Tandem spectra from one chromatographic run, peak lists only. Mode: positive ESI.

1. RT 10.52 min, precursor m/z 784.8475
pic 317.116 / 64; pic 340.241 / 80; pic 342.897 / 44; pic 385.115 / 54; pic 418.986 / 59; pic 447.241 / 60; pic 485.147 / 56; pic 501.209 / 100; pic 523.928 / 43; pic 567.397 / 45; pic 636.053 / 87; pic 649.339 / 45; pic 656.901 / 69; pic 664.866 / 45; pic 666.178 / 62; pic 685.263 / 61; pic 686.181 / 38; pic 695.490 / 44; pic 696.272 / 73; pic 701.100 / 84; pic 702.710 / 79; pic 713.053 / 46; pic 715.308 / 45; pic 741.554 / 41; pic 766.532 / 94; pic 767.525 / 75; pic 769.396 / 40; pic 778.485 / 51

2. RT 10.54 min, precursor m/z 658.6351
pic 230.959 / 10; pic 272.083 / 6; pic 315.146 / 18; pic 329.990 / 45; pic 371.941 / 51; pic 394.084 / 18; pic 438.927 / 6; pic 456.865 / 13; pic 458.115 / 10; pic 459.065 / 22; pic 459.960 / 12; pic 494.209 / 13; pic 508.871 / 12; pic 509.050 / 7; pic 531.178 / 9; pic 561.334 / 19; pic 575.067 / 31; pic 577.306 / 15; pic 577.993 / 6; pic 578.276 / 8; pic 585.207 / 7; pic 612.085 / 9; pic 616.397 / 21; pic 618.209 / 5; pic 624.086 / 8; pic 640.129 / 18; pic 641.361 / 100; pic 642.348 / 24

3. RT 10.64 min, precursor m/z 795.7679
pic 344.147 / 7; pic 350.084 / 7; pic 429.897 / 8; pic 519.897 / 9; pic 541.242 / 7; pic 569.130 / 14; pic 598.271 / 6; pic 599.242 / 14; pic 606.928 / 13; pic 613.180 / 100; pic 613.392 / 9; pic 614.258 / 29; pic 615.285 / 14; pic 621.366 / 7; pic 625.367 / 7; pic 679.490 / 6; pic 700.101 / 6; pic 714.163 / 6; pic 714.585 / 9; pic 730.271 / 7; pic 736.335 / 18; pic 751.249 / 13; pic 753.366 / 12; pic 759.054 / 9; pic 763.272 / 9; pic 766.397 / 18; pic 778.062 / 7; pic 778.356 / 6

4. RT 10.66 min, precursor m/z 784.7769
pic 344.991 / 20; pic 427.992 / 32; pic 443.085 / 27; pic 452.945 / 19; pic 455.059 / 30; pic 489.116 / 17; pic 491.334 / 26; pic 502.767 / 25; pic 509.241 / 47; pic 532.303 / 30; pic 544.084 / 29; pic 557.428 / 24; pic 568.991 / 22; pic 579.397 / 37; pic 599.553 / 65; pic 613.428 / 21; pic 643.178 / 35; pic 655.741 / 27; pic 667.210 / 24; pic 703.773 / 22; pic 721.178 / 26; pic 724.242 / 21; pic 732.410 / 24; pic 739.333 / 29; pic 765.415 / 55; pic 767.489 / 100; pic 767.658 / 20; pic 768.660 / 45

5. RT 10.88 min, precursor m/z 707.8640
pic 300.990 / 59; pic 328.084 / 56; pic 363.084 / 54; pic 365.087 / 44; pic 371.147 / 40; pic 377.116 / 82; pic 378.161 / 46; pic 389.147 / 52; pic 419.019 / 73; pic 453.410 / 41; pic 465.209 / 47; pic 466.834 / 61; pic 480.116 / 44; pic 523.084 / 56; pic 525.049 / 55; pic 530.178 / 66; pic 531.365 / 45; pic 543.115 / 46; pic 561.022 / 100; pic 563.398 / 40; pic 579.492 / 46; pic 609.460 / 93; pic 653.178 / 42; pic 663.381 / 46; pic 671.055 / 88; pic 672.586 / 54; pic 679.242 / 60; pic 688.227 / 99

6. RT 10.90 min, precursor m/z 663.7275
pic 254.884 / 22; pic 296.805 / 11; pic 346.960 / 21; pic 350.867 / 24; pic 378.898 / 10; pic 391.964 / 36; pic 425.022 / 10; pic 428.116 / 10; pic 449.084 / 58; pic 463.179 / 19; pic 474.054 / 9; pic 480.959 / 25; pic 483.021 / 14; pic 493.271 / 13; pic 514.990 / 11; pic 523.385 / 12; pic 524.338 / 12; pic 582.020 / 9; pic 604.209 / 25; pic 606.709 / 12; pic 607.268 / 100; pic 607.928 / 12; pic 608.156 / 8; pic 620.183 / 9; pic 626.366 / 20; pic 627.022 / 22; pic 634.022 / 13; pic 645.300 / 56

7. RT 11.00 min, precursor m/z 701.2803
pic 282.207 / 4; pic 283.016 / 3; pic 383.245 / 4; pic 399.900 / 3; pic 503.157 / 2; pic 569.428 / 2; pic 590.961 / 2; pic 619.297 / 2; pic 627.229 / 2; pic 640.528 / 2; pic 642.241 / 2; pic 646.442 / 5; pic 647.617 / 2; pic 664.493 / 5; pic 665.433 / 3; pic 681.241 / 2; pic 682.575 / 100; pic 683.621 / 40; pic 683.872 / 2; pic 684.549 / 14; pic 685.440 / 10

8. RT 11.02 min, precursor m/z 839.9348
pic 262.990 / 56; pic 331.928 / 36; pic 402.120 / 31; pic 538.241 / 43; pic 584.530 / 42; pic 585.251 / 31; pic 657.463 / 42; pic 676.897 / 40; pic 683.272 / 48; pic 711.388 / 81; pic 715.397 / 36; pic 721.047 / 44; pic 729.497 / 42; pic 753.397 / 47; pic 756.204 / 87; pic 756.339 / 42; pic 757.267 / 44; pic 758.206 / 94; pic 759.298 / 48; pic 768.491 / 48; pic 794.711 / 47; pic 804.366 / 36; pic 809.296 / 100; pic 818.148 / 31; pic 820.133 / 62; pic 821.147 / 38; pic 821.324 / 32; pic 822.489 / 54

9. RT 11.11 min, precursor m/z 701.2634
pic 373.221 / 2; pic 439.022 / 3; pic 646.550 / 3; pic 664.242 / 4; pic 664.623 / 13; pic 665.584 / 5; pic 665.900 / 2; pic 666.668 / 4; pic 682.594 / 100; pic 683.132 / 4; pic 683.618 / 30; pic 684.502 / 10

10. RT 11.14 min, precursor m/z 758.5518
pic 303.209 / 33; pic 325.959 / 35; pic 345.866 / 30; pic 349.022 / 31; pic 354.053 / 34; pic 457.241 / 67; pic 461.053 / 56; pic 463.902 / 62; pic 477.928 / 38; pic 479.085 / 45; pic 492.116 / 27; pic 503.397 / 32; pic 513.959 / 51; pic 531.147 / 35; pic 557.835 / 34; pic 562.241 / 30; pic 614.209 / 27; pic 646.266 / 58; pic 658.980 / 57; pic 695.428 / 30; pic 711.350 / 37; pic 713.335 / 35; pic 723.459 / 43; pic 731.929 / 28; pic 739.545 / 52; pic 740.424 / 29; pic 741.021 / 100; pic 742.278 / 80

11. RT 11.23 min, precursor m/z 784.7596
pic 281.957 / 30; pic 342.803 / 65; pic 380.897 / 35; pic 423.022 / 50; pic 449.056 / 31; pic 456.053 / 30; pic 466.930 / 100; pic 490.178 / 27; pic 527.204 / 36; pic 528.066 / 27; pic 530.158 / 43; pic 541.990 / 49; pic 543.366 / 32; pic 559.397 / 42; pic 598.524 / 30; pic 625.490 / 36; pic 638.428 / 27; pic 661.898 / 30; pic 701.453 / 48; pic 702.912 / 64; pic 703.242 / 49; pic 707.428 / 30; pic 747.429 / 33; pic 765.338 / 41; pic 765.546 / 29; pic 766.274 / 44; pic 767.358 / 64; pic 767.536 / 63

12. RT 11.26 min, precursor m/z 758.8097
pic 327.109 / 18; pic 328.917 / 18; pic 405.209 / 17; pic 421.241 / 17; pic 428.209 / 22; pic 434.960 / 20; pic 437.084 / 14; pic 449.159 / 15; pic 503.062 / 30; pic 504.116 / 24; pic 506.366 / 18; pic 530.327 / 13; pic 546.990 / 29; pic 547.247 / 100; pic 555.139 / 17; pic 583.010 / 15; pic 585.268 / 19; pic 588.138 / 27; pic 614.908 / 16; pic 675.834 / 14; pic 676.121 / 13; pic 678.174 / 30; pic 717.991 / 14; pic 722.491 / 27; pic 728.453 / 16; pic 729.149 / 15; pic 739.555 / 19; pic 742.272 / 13

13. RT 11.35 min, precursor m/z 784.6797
pic 232.959 / 25; pic 367.898 / 31; pic 388.115 / 28; pic 415.039 / 36; pic 432.897 / 34; pic 458.022 / 48; pic 483.147 / 70; pic 501.059 / 55; pic 503.024 / 23; pic 504.215 / 71; pic 530.209 / 24; pic 561.959 / 39; pic 578.398 / 25; pic 649.178 / 33; pic 655.001 / 88; pic 692.335 / 24; pic 698.084 / 43; pic 700.990 / 33; pic 701.876 / 100; pic 704.152 / 36; pic 708.274 / 65; pic 738.389 / 48; pic 743.867 / 37; pic 755.803 / 32; pic 765.303 / 36; pic 765.529 / 32; pic 765.844 / 25; pic 782.709 / 33

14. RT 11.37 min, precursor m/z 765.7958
pic 359.070 / 21; pic 431.990 / 22; pic 435.991 / 20; pic 471.930 / 22; pic 493.286 / 22; pic 512.053 / 23; pic 529.228 / 64; pic 566.334 / 33; pic 569.177 / 100; pic 570.068 / 42; pic 595.303 / 23; pic 631.318 / 74; pic 642.225 / 24; pic 649.272 / 31; pic 658.116 / 20; pic 667.044 / 37; pic 682.143 / 78; pic 682.929 / 20; pic 683.231 / 25; pic 683.667 / 38; pic 695.584 / 29; pic 718.078 / 53; pic 721.210 / 28; pic 729.277 / 22; pic 734.366 / 26; pic 738.367 / 22; pic 747.445 / 98; pic 749.430 / 32

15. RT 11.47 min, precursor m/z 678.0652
pic 312.814 / 29; pic 328.965 / 40; pic 394.902 / 50; pic 395.087 / 30; pic 397.024 / 21; pic 404.959 / 26; pic 460.966 / 32; pic 462.556 / 23; pic 462.974 / 50; pic 463.382 / 27; pic 480.964 / 56; pic 481.138 / 31; pic 482.202 / 34; pic 517.189 / 27; pic 577.397 / 20; pic 578.941 / 19; pic 580.096 / 38; pic 582.272 / 18; pic 596.110 / 26; pic 597.170 / 100; pic 598.152 / 28; pic 599.209 / 40; pic 606.272 / 20; pic 630.080 / 19; pic 647.366 / 20; pic 647.804 / 41; pic 660.147 / 21; pic 661.412 / 39

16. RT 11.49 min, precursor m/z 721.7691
pic 238.990 / 30; pic 279.835 / 29; pic 294.991 / 58; pic 386.959 / 26; pic 398.062 / 32; pic 406.115 / 35; pic 422.304 / 41; pic 434.178 / 31; pic 435.067 / 41; pic 436.952 / 91; pic 466.036 / 86; pic 500.582 / 52; pic 521.272 / 26; pic 525.159 / 68; pic 549.084 / 31; pic 589.182 / 27; pic 607.241 / 31; pic 623.400 / 31; pic 637.365 / 48; pic 638.222 / 32; pic 640.343 / 57; pic 660.710 / 27; pic 662.351 / 49; pic 674.017 / 44; pic 693.554 / 38; pic 702.216 / 56; pic 703.644 / 100; pic 704.478 / 28

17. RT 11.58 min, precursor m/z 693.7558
pic 265.986 / 14; pic 377.109 / 15; pic 415.189 / 60; pic 421.064 / 24; pic 435.103 / 16; pic 437.104 / 51; pic 439.057 / 23; pic 447.123 / 31; pic 453.163 / 41; pic 461.185 / 17; pic 465.213 / 36; pic 467.250 / 14; pic 491.254 / 31; pic 493.125 / 18; pic 503.256 / 20; pic 519.197 / 100; pic 520.172 / 37; pic 533.239 / 16; pic 543.204 / 41; pic 544.236 / 22; pic 569.311 / 21; pic 595.243 / 50; pic 609.967 / 14; pic 610.967 / 25; pic 612.920 / 16; pic 663.492 / 15; pic 677.503 / 26; pic 678.430 / 20

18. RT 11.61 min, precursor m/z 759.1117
pic 240.931 / 11; pic 290.796 / 11; pic 340.863 / 13; pic 420.983 / 11; pic 447.034 / 20; pic 500.981 / 11; pic 501.246 / 11; pic 503.141 / 22; pic 519.063 / 19; pic 531.052 / 15; pic 543.017 / 20; pic 557.090 / 14; pic 567.195 / 15; pic 581.211 / 10; pic 583.164 / 41; pic 585.115 / 14; pic 586.160 / 11; pic 598.087 / 15; pic 607.263 / 21; pic 659.168 / 31; pic 661.305 / 32; pic 675.360 / 28; pic 678.249 / 13; pic 715.360 / 13; pic 741.385 / 11; pic 742.604 / 11; pic 744.267 / 16; pic 757.380 / 100

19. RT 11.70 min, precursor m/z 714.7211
pic 310.021 / 3; pic 313.072 / 2; pic 435.158 / 2; pic 623.318 / 3; pic 640.392 / 46; pic 641.335 / 24; pic 666.269 / 3; pic 666.642 / 2; pic 694.487 / 4; pic 695.502 / 7; pic 696.394 / 100; pic 696.774 / 6; pic 697.383 / 34; pic 698.398 / 2

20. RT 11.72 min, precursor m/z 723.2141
pic 294.890 / 4; pic 313.098 / 100; pic 314.073 / 9; pic 314.243 / 6; pic 319.030 / 4; pic 390.952 / 3; pic 392.991 / 13; pic 393.951 / 5; pic 394.858 / 6; pic 397.116 / 5; pic 421.067 / 3; pic 422.104 / 10; pic 437.083 / 4; pic 458.961 / 6; pic 556.165 / 4; pic 629.054 / 5; pic 631.366 / 11; pic 637.289 / 4; pic 646.407 / 3; pic 648.399 / 3; pic 681.334 / 3; pic 688.402 / 3; pic 703.319 / 4; pic 704.614 / 4; pic 705.459 / 17; pic 705.790 / 4; pic 706.560 / 5; pic 721.457 / 49

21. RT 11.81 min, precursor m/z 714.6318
pic 242.959 / 2; pic 313.015 / 3; pic 325.083 / 4; pic 385.112 / 3; pic 401.046 / 3; pic 405.060 / 2; pic 417.210 / 3; pic 434.200 / 3; pic 439.896 / 3; pic 446.943 / 2; pic 457.261 / 4; pic 617.121 / 2; pic 631.199 / 2; pic 633.236 / 3; pic 640.336 / 58; pic 641.322 / 33; pic 642.346 / 5; pic 657.199 / 4; pic 658.303 / 3; pic 666.282 / 6; pic 666.774 / 3; pic 668.459 / 4; pic 684.675 / 3; pic 695.905 / 13; pic 696.338 / 100; pic 696.776 / 4; pic 697.365 / 29; pic 698.066 / 4

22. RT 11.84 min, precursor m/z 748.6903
pic 271.822 / 6; pic 353.169 / 6; pic 406.946 / 5; pic 433.986 / 4; pic 450.044 / 4; pic 462.077 / 10; pic 462.997 / 3; pic 466.014 / 4; pic 468.081 / 4; pic 510.073 / 100; pic 511.068 / 32; pic 512.079 / 7; pic 553.316 / 4; pic 561.217 / 5; pic 591.560 / 14; pic 592.396 / 3; pic 604.509 / 7; pic 631.527 / 3; pic 645.246 / 3; pic 672.409 / 5; pic 674.356 / 6; pic 675.338 / 7; pic 688.459 / 4; pic 699.305 / 4; pic 700.367 / 10; pic 701.418 / 5; pic 720.409 / 5; pic 729.358 / 3

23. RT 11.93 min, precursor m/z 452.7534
pic 172.081 / 8; pic 184.132 / 7; pic 310.146 / 10; pic 311.213 / 3; pic 312.193 / 100; pic 312.357 / 11; pic 313.211 / 19; pic 314.192 / 3

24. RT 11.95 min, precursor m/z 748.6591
pic 338.936 / 30; pic 357.147 / 25; pic 362.991 / 26; pic 389.006 / 26; pic 412.054 / 40; pic 422.884 / 35; pic 491.199 / 94; pic 499.959 / 28; pic 510.094 / 100; pic 511.081 / 100; pic 545.399 / 26; pic 547.366 / 29; pic 574.472 / 26; pic 590.210 / 26; pic 591.352 / 28; pic 591.582 / 28; pic 611.178 / 27; pic 615.428 / 37; pic 665.287 / 33; pic 668.389 / 96; pic 691.392 / 48; pic 700.306 / 24; pic 702.337 / 36; pic 703.430 / 28; pic 729.638 / 71; pic 730.223 / 24; pic 730.505 / 39; pic 731.578 / 55

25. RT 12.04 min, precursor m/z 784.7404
pic 302.084 / 25; pic 340.991 / 25; pic 396.990 / 20; pic 398.053 / 27; pic 401.994 / 33; pic 475.240 / 27; pic 501.146 / 65; pic 520.335 / 28; pic 526.428 / 35; pic 527.124 / 23; pic 527.296 / 20; pic 529.960 / 25; pic 545.178 / 42; pic 578.459 / 19; pic 599.506 / 37; pic 625.508 / 29; pic 647.404 / 20; pic 657.117 / 26; pic 667.309 / 24; pic 669.293 / 28; pic 723.272 / 20; pic 729.397 / 22; pic 738.460 / 26; pic 739.272 / 100; pic 756.616 / 20; pic 765.527 / 26; pic 767.447 / 27; pic 783.003 / 20

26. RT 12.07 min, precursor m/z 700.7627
pic 282.150 / 4; pic 400.272 / 2; pic 631.325 / 2; pic 646.653 / 2; pic 664.161 / 2; pic 664.553 / 11; pic 665.635 / 8; pic 682.609 / 100; pic 683.611 / 38; pic 684.606 / 9

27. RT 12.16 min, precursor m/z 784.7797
pic 375.084 / 32; pic 380.084 / 22; pic 427.179 / 22; pic 475.022 / 23; pic 491.105 / 38; pic 501.236 / 36; pic 503.243 / 41; pic 517.243 / 26; pic 527.165 / 38; pic 529.334 / 24; pic 549.179 / 32; pic 579.273 / 30; pic 597.147 / 23; pic 599.451 / 32; pic 613.327 / 23; pic 614.367 / 49; pic 649.346 / 25; pic 673.303 / 30; pic 702.425 / 51; pic 703.550 / 38; pic 704.553 / 31; pic 717.180 / 49; pic 737.484 / 28; pic 739.356 / 23; pic 739.659 / 49; pic 748.616 / 29; pic 765.463 / 34; pic 782.985 / 100

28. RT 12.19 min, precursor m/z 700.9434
pic 282.115 / 3; pic 442.220 / 2; pic 628.502 / 2; pic 646.502 / 4; pic 664.602 / 13; pic 665.482 / 8; pic 682.596 / 100; pic 683.620 / 43; pic 684.637 / 7

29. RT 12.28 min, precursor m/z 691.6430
pic 306.959 / 26; pic 309.901 / 44; pic 310.837 / 31; pic 349.979 / 61; pic 409.991 / 25; pic 463.008 / 26; pic 477.081 / 35; pic 480.897 / 39; pic 493.929 / 69; pic 538.442 / 27; pic 545.241 / 30; pic 549.402 / 34; pic 550.329 / 29; pic 564.179 / 29; pic 571.243 / 30; pic 577.132 / 83; pic 591.272 / 27; pic 593.397 / 29; pic 594.678 / 30; pic 608.257 / 71; pic 609.358 / 64; pic 610.170 / 100; pic 610.958 / 31; pic 611.134 / 31; pic 631.372 / 26; pic 645.161 / 78; pic 649.317 / 52; pic 651.678 / 29

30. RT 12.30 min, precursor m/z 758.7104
pic 310.147 / 19; pic 326.084 / 27; pic 401.149 / 24; pic 416.972 / 30; pic 461.153 / 21; pic 463.050 / 16; pic 489.209 / 23; pic 501.194 / 100; pic 503.274 / 19; pic 573.363 / 32; pic 589.586 / 24; pic 597.290 / 26; pic 599.365 / 19; pic 599.507 / 18; pic 675.217 / 26; pic 676.361 / 24; pic 677.049 / 38; pic 677.875 / 18; pic 686.553 / 19; pic 711.319 / 16; pic 712.904 / 25; pic 714.597 / 17; pic 716.367 / 16; pic 739.224 / 31; pic 739.505 / 28; pic 740.617 / 33; pic 741.619 / 21; pic 742.178 / 22

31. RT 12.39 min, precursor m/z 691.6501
pic 291.959 / 33; pic 309.982 / 45; pic 321.022 / 36; pic 349.218 / 33; pic 365.959 / 32; pic 377.084 / 34; pic 408.991 / 39; pic 410.020 / 49; pic 413.240 / 41; pic 420.022 / 37; pic 435.211 / 46; pic 504.211 / 32; pic 518.117 / 31; pic 546.273 / 30; pic 549.380 / 100; pic 550.411 / 51; pic 559.303 / 76; pic 593.555 / 41; pic 609.555 / 62; pic 631.459 / 31; pic 644.304 / 48; pic 646.526 / 43; pic 655.203 / 54; pic 655.403 / 36; pic 659.460 / 36; pic 672.554 / 47; pic 673.350 / 51; pic 675.472 / 64

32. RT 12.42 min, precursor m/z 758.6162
pic 274.118 / 12; pic 415.143 / 10; pic 475.104 / 21; pic 501.164 / 100; pic 502.225 / 44; pic 503.202 / 22; pic 551.417 / 12; pic 556.241 / 11; pic 561.334 / 9; pic 577.418 / 11; pic 599.362 / 35; pic 600.543 / 13; pic 623.554 / 11; pic 624.398 / 10; pic 669.429 / 13; pic 671.486 / 19; pic 672.458 / 11; pic 674.454 / 15; pic 675.376 / 49; pic 676.244 / 13; pic 676.424 / 10; pic 677.994 / 9; pic 680.118 / 15; pic 696.589 / 13; pic 711.545 / 12; pic 714.279 / 10; pic 739.500 / 24; pic 741.472 / 19

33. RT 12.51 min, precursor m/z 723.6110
pic 212.878 / 5; pic 254.742 / 6; pic 294.773 / 8; pic 296.728 / 8; pic 296.985 / 6; pic 310.849 / 12; pic 324.900 / 8; pic 326.819 / 7; pic 336.908 / 20; pic 337.989 / 26; pic 338.984 / 100; pic 340.037 / 16; pic 340.949 / 20; pic 352.907 / 5; pic 360.993 / 7; pic 390.777 / 7; pic 392.892 / 16; pic 394.838 / 46; pic 396.873 / 16; pic 433.960 / 5; pic 438.054 / 5; pic 481.241 / 7; pic 561.328 / 7; pic 651.240 / 5; pic 677.363 / 20; pic 678.358 / 8; pic 693.241 / 5; pic 721.491 / 26

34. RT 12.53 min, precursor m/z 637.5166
pic 252.960 / 7; pic 301.088 / 9; pic 309.007 / 6; pic 324.024 / 8; pic 337.053 / 9; pic 337.928 / 5; pic 339.085 / 5; pic 352.994 / 5; pic 357.023 / 12; pic 360.178 / 5; pic 380.165 / 100; pic 381.109 / 31; pic 408.212 / 5; pic 463.192 / 37; pic 491.132 / 18; pic 491.318 / 5; pic 492.227 / 6; pic 505.102 / 6; pic 547.335 / 8; pic 548.210 / 6; pic 591.150 / 6; pic 600.201 / 12; pic 601.323 / 21; pic 602.305 / 8; pic 618.583 / 12; pic 619.131 / 7; pic 619.564 / 6; pic 620.225 / 9

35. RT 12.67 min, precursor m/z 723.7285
pic 222.866 / 25; pic 224.053 / 29; pic 308.031 / 33; pic 365.897 / 23; pic 387.272 / 33; pic 396.117 / 23; pic 397.092 / 41; pic 428.834 / 28; pic 430.991 / 27; pic 437.138 / 38; pic 444.991 / 25; pic 467.240 / 26; pic 484.178 / 23; pic 524.053 / 28; pic 534.303 / 24; pic 621.272 / 27; pic 640.211 / 26; pic 641.305 / 100; pic 642.392 / 40; pic 643.365 / 27; pic 649.210 / 25; pic 663.320 / 46; pic 664.215 / 33; pic 686.307 / 56; pic 686.497 / 29; pic 690.439 / 30; pic 704.292 / 36; pic 706.323 / 24

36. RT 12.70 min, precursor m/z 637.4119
pic 283.115 / 29; pic 308.116 / 25; pic 309.139 / 15; pic 317.929 / 16; pic 339.104 / 30; pic 354.984 / 18; pic 358.937 / 15; pic 380.188 / 44; pic 395.178 / 17; pic 411.107 / 16; pic 437.166 / 37; pic 480.022 / 15; pic 488.968 / 19; pic 491.140 / 100; pic 492.184 / 22; pic 534.428 / 26; pic 557.429 / 15; pic 578.336 / 20; pic 580.303 / 22; pic 588.334 / 15; pic 590.054 / 17; pic 592.274 / 18; pic 599.335 / 24; pic 601.285 / 18; pic 603.326 / 25; pic 603.689 / 16; pic 619.210 / 21; pic 620.250 / 20

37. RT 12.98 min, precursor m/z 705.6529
pic 208.897 / 49; pic 336.943 / 100; pic 339.084 / 73; pic 361.179 / 73; pic 415.084 / 42; pic 419.241 / 44; pic 421.115 / 60; pic 431.959 / 84; pic 448.147 / 88; pic 449.133 / 37; pic 491.272 / 51; pic 564.485 / 64; pic 564.870 / 38; pic 577.088 / 42; pic 603.412 / 93; pic 610.303 / 38; pic 613.241 / 63; pic 626.880 / 71; pic 628.257 / 71; pic 645.280 / 54; pic 660.522 / 76; pic 662.244 / 67; pic 669.366 / 45; pic 671.241 / 56; pic 686.397 / 61; pic 686.591 / 37; pic 687.320 / 70; pic 689.178 / 59

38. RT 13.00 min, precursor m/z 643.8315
pic 325.104 / 46; pic 338.084 / 33; pic 344.241 / 32; pic 345.037 / 29; pic 358.928 / 51; pic 381.147 / 34; pic 394.368 / 53; pic 397.183 / 64; pic 418.084 / 34; pic 488.188 / 35; pic 491.898 / 45; pic 493.241 / 41; pic 496.897 / 31; pic 514.184 / 53; pic 561.029 / 66; pic 563.095 / 83; pic 564.272 / 30; pic 580.084 / 52; pic 584.647 / 100; pic 586.396 / 30; pic 597.338 / 28; pic 605.344 / 31; pic 607.522 / 58; pic 625.460 / 36; pic 626.178 / 46; pic 627.380 / 34; pic 628.336 / 47; pic 641.772 / 68

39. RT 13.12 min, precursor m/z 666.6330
pic 199.123 / 3; pic 283.102 / 100; pic 284.118 / 26; pic 309.107 / 84; pic 309.231 / 12; pic 310.046 / 9; pic 310.237 / 3; pic 311.173 / 10; pic 357.053 / 3; pic 358.134 / 3; pic 381.119 / 3; pic 383.116 / 4; pic 385.085 / 4; pic 463.053 / 5; pic 467.085 / 3; pic 495.972 / 5; pic 511.053 / 4; pic 513.303 / 4; pic 569.992 / 5; pic 583.097 / 9; pic 585.020 / 3; pic 605.320 / 6; pic 608.803 / 3; pic 621.397 / 3; pic 622.373 / 3; pic 635.375 / 5; pic 647.491 / 4; pic 648.269 / 9

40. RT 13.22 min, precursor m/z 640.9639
pic 220.084 / 15; pic 278.960 / 14; pic 283.128 / 100; pic 284.065 / 57; pic 284.827 / 23; pic 309.021 / 9; pic 312.178 / 11; pic 334.209 / 13; pic 402.204 / 23; pic 402.896 / 9; pic 406.991 / 16; pic 459.178 / 9; pic 469.241 / 14; pic 474.241 / 11; pic 474.837 / 12; pic 476.149 / 18; pic 500.086 / 27; pic 503.129 / 22; pic 511.054 / 12; pic 555.960 / 15; pic 557.238 / 12; pic 559.060 / 33; pic 560.303 / 11; pic 573.373 / 21; pic 597.278 / 10; pic 607.256 / 27; pic 608.246 / 12; pic 623.040 / 27

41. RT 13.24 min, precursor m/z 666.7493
pic 283.211 / 98; pic 293.022 / 32; pic 306.116 / 38; pic 309.097 / 95; pic 311.165 / 38; pic 336.908 / 40; pic 352.866 / 33; pic 381.093 / 33; pic 410.182 / 80; pic 411.141 / 78; pic 419.034 / 52; pic 479.059 / 51; pic 491.084 / 57; pic 505.148 / 30; pic 507.428 / 38; pic 529.086 / 41; pic 533.209 / 38; pic 575.428 / 35; pic 583.237 / 57; pic 585.116 / 45; pic 594.698 / 49; pic 597.179 / 43; pic 606.354 / 39; pic 631.492 / 55; pic 647.684 / 100; pic 648.336 / 54; pic 649.562 / 36; pic 650.399 / 73

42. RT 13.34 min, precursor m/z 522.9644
pic 268.209 / 3; pic 270.206 / 64; pic 270.775 / 3; pic 271.304 / 11; pic 297.178 / 2; pic 298.210 / 100; pic 299.218 / 32; pic 299.959 / 5; pic 507.275 / 4

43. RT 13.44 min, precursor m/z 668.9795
pic 283.133 / 83; pic 284.157 / 13; pic 311.165 / 100; pic 312.176 / 23; pic 313.268 / 3; pic 631.361 / 3; pic 633.338 / 7

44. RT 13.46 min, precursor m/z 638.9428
pic 283.132 / 93; pic 284.133 / 21; pic 311.146 / 100; pic 312.134 / 15; pic 381.025 / 2; pic 603.415 / 2

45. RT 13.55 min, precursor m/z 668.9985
pic 195.084 / 13; pic 264.991 / 11; pic 272.960 / 10; pic 277.084 / 10; pic 283.136 / 100; pic 284.116 / 18; pic 287.084 / 10; pic 304.993 / 10; pic 311.174 / 54; pic 344.022 / 32; pic 367.117 / 25; pic 378.928 / 12; pic 385.212 / 10; pic 386.303 / 15; pic 465.214 / 39; pic 471.187 / 15; pic 474.335 / 14; pic 527.899 / 14; pic 541.246 / 15; pic 558.272 / 12; pic 566.116 / 16; pic 585.267 / 26; pic 626.554 / 10; pic 633.421 / 12; pic 636.250 / 20; pic 641.346 / 22; pic 649.460 / 10; pic 651.326 / 17

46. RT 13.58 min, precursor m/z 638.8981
pic 222.835 / 8; pic 272.959 / 7; pic 274.834 / 7; pic 283.156 / 65; pic 310.088 / 15; pic 311.120 / 100; pic 312.184 / 24; pic 333.991 / 13; pic 357.897 / 17; pic 378.053 / 6; pic 397.995 / 9; pic 421.053 / 7; pic 480.066 / 9; pic 519.428 / 17; pic 536.271 / 7; pic 553.297 / 10; pic 554.178 / 6; pic 555.135 / 20; pic 558.430 / 8; pic 558.651 / 12; pic 564.991 / 20; pic 578.215 / 13; pic 579.439 / 9; pic 580.428 / 15; pic 593.400 / 12; pic 606.178 / 7; pic 606.431 / 17; pic 611.366 / 7

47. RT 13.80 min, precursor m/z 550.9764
pic 236.802 / 6; pic 265.083 / 5; pic 296.272 / 16; pic 297.927 / 8; pic 298.226 / 100; pic 299.085 / 8; pic 300.146 / 4; pic 313.147 / 15; pic 321.272 / 15; pic 394.209 / 10; pic 395.178 / 19; pic 409.272 / 12; pic 467.235 / 6; pic 489.200 / 17; pic 531.209 / 15

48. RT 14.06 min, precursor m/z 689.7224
pic 230.928 / 77; pic 292.084 / 23; pic 351.053 / 29; pic 404.959 / 36; pic 406.021 / 27; pic 408.928 / 86; pic 462.004 / 60; pic 489.206 / 59; pic 516.243 / 23; pic 521.084 / 33; pic 545.115 / 40; pic 550.178 / 41; pic 563.053 / 98; pic 563.402 / 69; pic 564.216 / 60; pic 589.491 / 92; pic 607.285 / 100; pic 609.208 / 23; pic 621.353 / 36; pic 630.367 / 60; pic 643.521 / 36; pic 651.397 / 36; pic 652.210 / 27; pic 652.466 / 28; pic 654.490 / 35; pic 670.644 / 20; pic 671.397 / 45; pic 673.552 / 29

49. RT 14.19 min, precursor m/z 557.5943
pic 328.960 / 100; pic 375.271 / 9; pic 440.267 / 5; pic 474.240 / 18; pic 479.334 / 22; pic 538.241 / 53

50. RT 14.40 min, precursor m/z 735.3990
pic 244.989 / 2; pic 385.127 / 33; pic 386.103 / 8; pic 501.191 / 81; pic 502.215 / 26; pic 503.177 / 4; pic 517.179 / 6; pic 518.059 / 4; pic 519.193 / 64; pic 520.198 / 29; pic 521.235 / 4; pic 533.104 / 4; pic 635.274 / 5; pic 653.333 / 100; pic 653.834 / 11; pic 654.294 / 67; pic 655.232 / 9; pic 656.028 / 2; pic 688.584 / 2; pic 698.398 / 2; pic 731.511 / 10; pic 732.454 / 3; pic 733.620 / 3

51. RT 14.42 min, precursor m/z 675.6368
pic 284.990 / 8; pic 286.925 / 4; pic 377.022 / 5; pic 377.897 / 5; pic 388.947 / 46; pic 390.060 / 10; pic 405.024 / 4; pic 418.998 / 74; pic 420.056 / 6; pic 436.990 / 14; pic 489.125 / 7; pic 511.053 / 7; pic 513.272 / 7; pic 517.272 / 6; pic 529.179 / 5; pic 541.220 / 100; pic 542.183 / 15; pic 593.281 / 10; pic 593.448 / 12; pic 601.366 / 4; pic 605.178 / 5; pic 631.339 / 5; pic 645.363 / 16; pic 647.491 / 6; pic 657.391 / 44; pic 658.370 / 18; pic 659.377 / 10; pic 673.339 / 8

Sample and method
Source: Fungi
MS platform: amaZon X
Preparation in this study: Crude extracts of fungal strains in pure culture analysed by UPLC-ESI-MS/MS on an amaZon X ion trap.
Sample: setting: root endosphere isolate; material: crude extract of pure fungal culture; method: UPLC-ESI-MS/MS, amaZon X
Dataset: Metabolomics-based chemotaxonomy of root endophytic fungi - UPLC-ESI-MS/MS dataset
Tags: Endophytes, Fungi
Repository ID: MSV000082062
